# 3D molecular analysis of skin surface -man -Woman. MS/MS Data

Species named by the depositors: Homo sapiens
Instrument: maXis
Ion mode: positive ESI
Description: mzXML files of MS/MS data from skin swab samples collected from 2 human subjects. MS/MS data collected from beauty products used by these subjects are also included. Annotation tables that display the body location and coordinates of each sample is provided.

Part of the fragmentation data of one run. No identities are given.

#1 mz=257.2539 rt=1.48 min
strong (>30%): 241.214 153.124 195.121 201.117 144.099 240.146 130.999 113.958

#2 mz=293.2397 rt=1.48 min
strong (>30%): 160.133 293.244 237.223 273.218 191.087 204.925 116.105 211.862 274.224 107.066 188.890 144.982 254.870 112.073 158.117 134.114 175.018 253.056
medium (5-30%): 141.112 177.868 250.965

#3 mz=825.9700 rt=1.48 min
strong (>30%): 825.963
medium (5-30%): 410.953 263.907 328.973 551.039 266.880 95.008 262.896 350.976 391.760 337.903 221.948 696.961 245.894 822.030 243.901 429.915 187.000 275.937 339.896 474.920 581.945

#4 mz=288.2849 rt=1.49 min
strong (>30%): 225.003 273.822 286.282 226.950 177.022 181.080 242.043 241.174 160.129 157.076 272.001 260.039 273.218 269.245 274.224 288.285 214.028 224.979 259.959 271.007 272.047 220.962

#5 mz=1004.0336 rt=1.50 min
strong (>30%): 943.992 840.698 944.992
medium (5-30%): 359.259 691.173 843.770 944.143 764.819 922.007 266.961 552.643 771.282 851.365 637.980 603.793 555.289

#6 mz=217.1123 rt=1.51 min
strong (>30%): 215.092 183.139 163.114 135.082 196.137 115.003 215.220 116.970 215.033

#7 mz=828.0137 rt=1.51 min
strong (>30%): 825.963 447.928
medium (5-30%): 360.901 203.909 268.886 229.921 696.593 335.907 336.899 261.916 676.754 359.945 451.958 468.899 704.197 826.039 245.885 675.983 429.915 730.044 247.879 357.906

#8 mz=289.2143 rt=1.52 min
strong (>30%): 273.215 144.098 160.129 289.215 109.099 274.222 245.188 249.134 204.931 198.984 113.056 115.957 133.063 146.115 273.845 202.081
medium (5-30%): 152.040 287.198 139.977 279.777 227.943

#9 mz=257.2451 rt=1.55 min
strong (>30%): 257.248 173.076 247.140 171.175 173.970 214.925 181.120 238.146 151.016 193.006 202.890 238.186

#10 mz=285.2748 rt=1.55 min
strong (>30%): 285.278 268.256 215.200 209.093 247.242
medium (5-30%): 265.245 185.156 195.099 248.243 100.070 192.953 267.198 135.114 156.098 229.210 265.001 239.151 201.049 283.263 168.073
weak (<5%): 197.884

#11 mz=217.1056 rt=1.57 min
strong (>30%): 217.107 185.986 126.972 194.943 199.085
medium (5-30%): 201.182 136.917 215.051 138.922 149.020

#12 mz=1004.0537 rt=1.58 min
strong (>30%): 943.993 827.635 853.142 600.721 820.324 800.803 944.996 774.867 921.982 896.811 756.740 922.049 810.801 914.073 965.737
medium (5-30%): 678.955 936.759 480.495 414.968 914.241 163.091

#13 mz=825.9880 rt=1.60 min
strong (>30%): 337.896 263.905 245.895 433.445 267.898 539.918 471.410 490.249 224.910 266.905 539.068 447.918 373.310 236.956 320.903 339.908 308.894 358.894 247.936 814.652 266.880 234.960

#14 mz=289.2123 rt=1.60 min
strong (>30%): 140.105 138.056 289.211 272.027 221.110 147.131 273.216 279.847 130.119 220.971 211.989 245.859
medium (5-30%): 218.893

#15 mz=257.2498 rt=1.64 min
strong (>30%): 239.151 219.207 237.054 187.171 179.104 236.948 149.129 97.130 236.010 201.188 255.210 135.114 153.134 172.012 223.099 247.867 177.918 241.044
medium (5-30%): 186.997 179.181 187.048

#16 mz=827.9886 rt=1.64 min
strong (>30%): 825.966
medium (5-30%): 658.073 454.962 582.937 266.886 265.895 561.966 337.904 409.868 730.587 315.900 379.871 238.951 581.952 229.912 582.012 264.884 470.926 471.911 263.904 528.920 700.537

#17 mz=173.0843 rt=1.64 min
strong (>30%): 106.992 113.029 133.010 146.112 156.964 154.966 141.105 158.118 171.113 171.141
medium (5-30%): 140.107

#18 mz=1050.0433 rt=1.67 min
strong (>30%): 129.051 114.104 780.877 909.092 769.984 864.489 973.575 1038.779 947.435 1007.314 132.110 938.447
medium (5-30%): 1023.954 1047.892 672.892 902.003 696.819 1004.821 1047.957 1048.002 482.880 879.998

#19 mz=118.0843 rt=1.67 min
strong (>30%): 118.082 98.951

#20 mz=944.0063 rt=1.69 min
strong (>30%): 436.537 756.781 691.220 797.484 770.895 505.983 685.962 839.960 689.714 823.999 600.770 771.763 471.457 808.706 429.737 385.941 829.972 499.767 704.646 890.940 509.767 583.187

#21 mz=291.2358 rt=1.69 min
strong (>30%): 273.216 145.106 233.125 160.134 179.872 212.093 230.979 266.905 144.096 195.018 274.224 128.102 161.135 146.139 289.124 142.126 201.843 271.210 289.208 207.978
medium (5-30%): 172.853 289.269

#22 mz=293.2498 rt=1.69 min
strong (>30%): 160.130 252.974 158.088
medium (5-30%): 250.984 276.029 222.114 202.944 247.006 141.107 142.116 252.013 275.091

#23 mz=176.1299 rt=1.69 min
strong (>30%): 176.130 158.116 132.037 174.059 174.111 106.992 96.958 139.998 156.100 161.099 130.119 159.967 101.058 135.948 100.930 141.958
medium (5-30%): 128.952

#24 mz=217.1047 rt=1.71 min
strong (>30%): 217.102
medium (5-30%): 173.076 132.007 194.946 199.953 194.979 215.089 215.217 176.964 139.984 193.952 200.032 173.173 174.948 200.153 157.081

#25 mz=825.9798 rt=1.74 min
strong (>30%): 822.018 706.966 359.908 736.407 506.963 777.361 809.798 744.773 823.028 727.820 782.602 546.276 744.485 693.953 785.426 523.903 533.185 677.965 725.856
medium (5-30%): 751.026 788.765

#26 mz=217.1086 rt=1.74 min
strong (>30%): 113.977 215.138 173.044 192.998 174.984 177.929
medium (5-30%): 173.010 82.971

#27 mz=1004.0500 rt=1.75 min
strong (>30%): 943.992
medium (5-30%): 517.008 385.069 688.680 243.087 829.021 450.888 696.372 177.009 635.424 945.002 946.645 918.753 734.804 973.314 975.780 920.515 822.560 946.016 944.460

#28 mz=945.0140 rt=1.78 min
strong (>30%): 417.830 789.318 784.980 624.755 699.820 529.845 638.849 443.767 588.025 810.840 570.703 589.517 663.080 438.680 793.101 713.844 314.769 726.028 922.870 536.138
medium (5-30%): 412.935 917.287

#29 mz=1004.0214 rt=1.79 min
strong (>30%): 943.985 765.039 779.432 770.701 876.948 827.806 944.983 619.391 903.640 624.338 782.640 844.024 972.091
medium (5-30%): 144.058 747.795 552.731 944.154 640.752 945.940 922.017 451.479 661.446

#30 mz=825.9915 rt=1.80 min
strong (>30%): 660.858 686.947 754.689 600.828 822.993 542.228 755.509 602.868 694.928 695.931 763.856 755.142 781.005 502.791 760.521 822.005 653.802 671.860 741.394 693.948 824.027
medium (5-30%): 583.840

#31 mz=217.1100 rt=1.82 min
strong (>30%): 200.024 160.003 181.048 158.947 129.998 196.921 206.964 209.185 141.969 215.208

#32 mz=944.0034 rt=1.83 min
strong (>30%): 764.450 308.139 254.133 164.913 807.580 853.025 883.998 340.884 831.836 598.280 902.756 395.007 826.170 940.781 505.942 807.744 367.157
medium (5-30%): 99.032

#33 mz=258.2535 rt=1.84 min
strong (>30%): 159.140 256.261 156.140 155.998 187.165 172.989 175.880 252.850 170.039 153.124
medium (5-30%): 169.164

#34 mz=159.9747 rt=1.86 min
strong (>30%): 141.958 97.965 158.113 135.945 125.026 131.977 145.099 97.991 153.962 158.050 139.977 118.941 158.155 158.030 128.948 120.024
medium (5-30%): 143.996

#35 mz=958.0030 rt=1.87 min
strong (>30%): 957.990 846.905 844.347 479.924 508.842 781.772 603.460 909.044 514.499 816.982 817.517 891.075 864.764
medium (5-30%): 540.122 782.668 843.844 857.075 872.017 728.099 442.301 749.788 459.459

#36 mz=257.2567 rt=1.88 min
strong (>30%): 196.148 219.067 157.109 255.156 237.223 159.990 200.968 165.906 132.958 239.145 156.142 186.162 136.940 140.135 195.140
medium (5-30%): 215.033 142.180

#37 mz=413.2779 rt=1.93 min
strong (>30%): 292.976 413.276 323.227 373.879 396.274 295.190 396.908 390.217 188.980 264.900 359.243 374.749

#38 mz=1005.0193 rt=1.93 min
strong (>30%): 943.995 944.994 787.854 527.795 490.870
medium (5-30%): 676.235 881.928 620.669 922.018 677.954 157.076 715.536 942.883 957.794 890.665 946.044
weak (<5%): 507.539 535.852

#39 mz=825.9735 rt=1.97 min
strong (>30%): 825.962
medium (5-30%): 440.403 357.910 338.031 265.918 747.077 693.953 337.905 469.965 266.142 384.780 579.952 571.145 263.916 539.937 694.006 822.000 245.891 268.876 313.894 263.891 713.945

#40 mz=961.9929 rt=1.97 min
strong (>30%): 959.952 750.224 645.834 806.223 170.996 795.243 274.952 911.595 817.784 877.985 643.621 639.192 697.370 248.920 958.977 960.003 764.978 256.961
medium (5-30%): 650.337 826.994 957.988 524.650

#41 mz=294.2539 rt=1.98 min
strong (>30%): 160.130 162.005 253.934 229.988 255.267 134.901 236.068
medium (5-30%): 266.083 221.187 232.757

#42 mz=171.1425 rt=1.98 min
strong (>30%): 137.978 151.974 132.005

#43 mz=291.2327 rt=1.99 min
strong (>30%): 289.210 273.217 160.136 140.104 142.120 289.123 158.118 221.897 270.860 99.044 268.980 211.972 231.172 102.089 266.951 231.133 247.100 248.898 208.987 271.873 146.902 190.944

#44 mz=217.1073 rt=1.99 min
strong (>30%): 217.104
medium (5-30%): 177.017 180.954 168.980 201.027 170.975 95.084 194.946 215.136 215.081 175.880 157.079 173.977 175.026 192.873
weak (<5%): 159.133 160.121

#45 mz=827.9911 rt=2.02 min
strong (>30%): 825.965 261.913 449.923 355.901
medium (5-30%): 546.959 398.014 447.905 695.930 331.000 469.933 339.900 576.679 319.934 266.860 651.357 693.933 583.960 541.871 203.915 360.882 333.914 690.979

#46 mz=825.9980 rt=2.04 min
strong (>30%): 482.997 703.927 688.476 432.960 780.954 650.540 653.863 504.828 551.034 584.013 726.456 681.918 821.658 562.834 698.799 693.958 706.749 780.137 450.993 615.095 822.012 718.872

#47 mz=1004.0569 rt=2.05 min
strong (>30%): 943.989 945.003 812.909
medium (5-30%): 758.558 765.732 673.072 944.154 722.049 958.540 269.055 280.930 760.439 1002.286 923.009 763.878 847.965 943.873 764.780 792.054 935.820 945.879 946.981

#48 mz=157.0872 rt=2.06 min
strong (>30%): 157.084 97.967 141.954 113.961 136.954 155.117 146.962
medium (5-30%): 139.070

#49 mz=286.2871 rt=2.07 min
strong (>30%): 267.149 271.194 194.982 107.090 229.216 262.999 139.077 98.089 173.152 177.003 118.937 170.998 141.168 228.006 227.010

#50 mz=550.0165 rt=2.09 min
strong (>30%): 526.996 418.102 429.449 491.174 391.830 225.077 263.086 159.113 451.129 330.961 375.115 115.957 318.892 360.980 452.177 133.964 359.874
medium (5-30%): 538.869 389.930 525.991 539.511 251.295

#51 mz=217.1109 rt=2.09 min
strong (>30%): 131.929 206.040 198.000 173.901 174.995 149.005 176.927 172.968 109.101 194.110
medium (5-30%): 193.003

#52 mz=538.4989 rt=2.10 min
strong (>30%): 498.488 337.187 233.070 425.138 344.084 453.956 340.237 526.986
medium (5-30%): 452.215 459.975 445.899 395.902 510.505 507.501 418.965 516.510

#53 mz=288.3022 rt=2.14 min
strong (>30%): 273.213 286.277 167.123 215.211 117.091 268.207 144.103 253.190 164.984 228.054 193.922 221.047 158.110 246.940 253.069
medium (5-30%): 146.112

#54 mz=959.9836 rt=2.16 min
strong (>30%): 925.338 155.981 663.761 397.892 345.954 601.944 943.965 342.915 709.778 339.951 713.079 811.781 843.787 957.991 602.942 703.975 836.618 714.631 528.060 132.987 922.042 492.697

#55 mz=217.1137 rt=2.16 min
strong (>30%): 215.092 160.953 172.072 140.107 214.051 203.126

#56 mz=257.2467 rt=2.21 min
strong (>30%): 257.248 219.046 236.925 220.131 254.908 127.964 185.002
medium (5-30%): 218.025 239.148 215.971 109.099 125.097 156.140 157.134 121.101 215.194 251.883 133.084 255.267 195.911 226.016

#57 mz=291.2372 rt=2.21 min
strong (>30%): 273.213 102.095 179.069 140.099 160.134 223.986 200.257 250.933 289.126 289.210 249.080 271.194

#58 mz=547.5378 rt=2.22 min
strong (>30%): 526.994 527.973 539.017 233.067 345.000 538.520 519.032 115.961 539.280 292.162 362.998 536.004 469.084
medium (5-30%): 289.086 370.811 413.287 538.485 95.008 527.525 533.494 498.922 448.095

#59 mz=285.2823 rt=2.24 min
strong (>30%): 156.100 265.253 270.179 255.964 241.016 221.965 247.253 167.143 283.109 209.105 228.963 241.907 205.187 219.005
medium (5-30%): 206.051

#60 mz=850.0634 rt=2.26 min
strong (>30%): 807.990 514.892 245.956 847.961 460.884 684.982 811.525 635.926 658.226 754.574 791.875 844.440 595.431 795.513 516.777 778.521 725.749 822.011
medium (5-30%): 619.099 781.828 716.026 537.876

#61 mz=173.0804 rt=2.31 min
strong (>30%): 173.078
medium (5-30%): 130.003 115.052 132.004 154.946 126.951 130.085 115.034 131.929 156.120 170.977 133.944 125.982 171.134 128.943

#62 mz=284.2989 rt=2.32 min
strong (>30%): 177.109 229.216 123.115 95.082 244.990 284.295 216.205 151.021 266.217 247.150 258.888 242.793 281.240
medium (5-30%): 265.065 204.020 243.162

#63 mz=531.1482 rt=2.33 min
strong (>30%): 371.226 511.529 372.230
medium (5-30%): 511.998 379.018 437.240 237.048 449.258 370.022 430.084 373.233 433.296 387.792 403.180 372.860
weak (<5%): 522.128
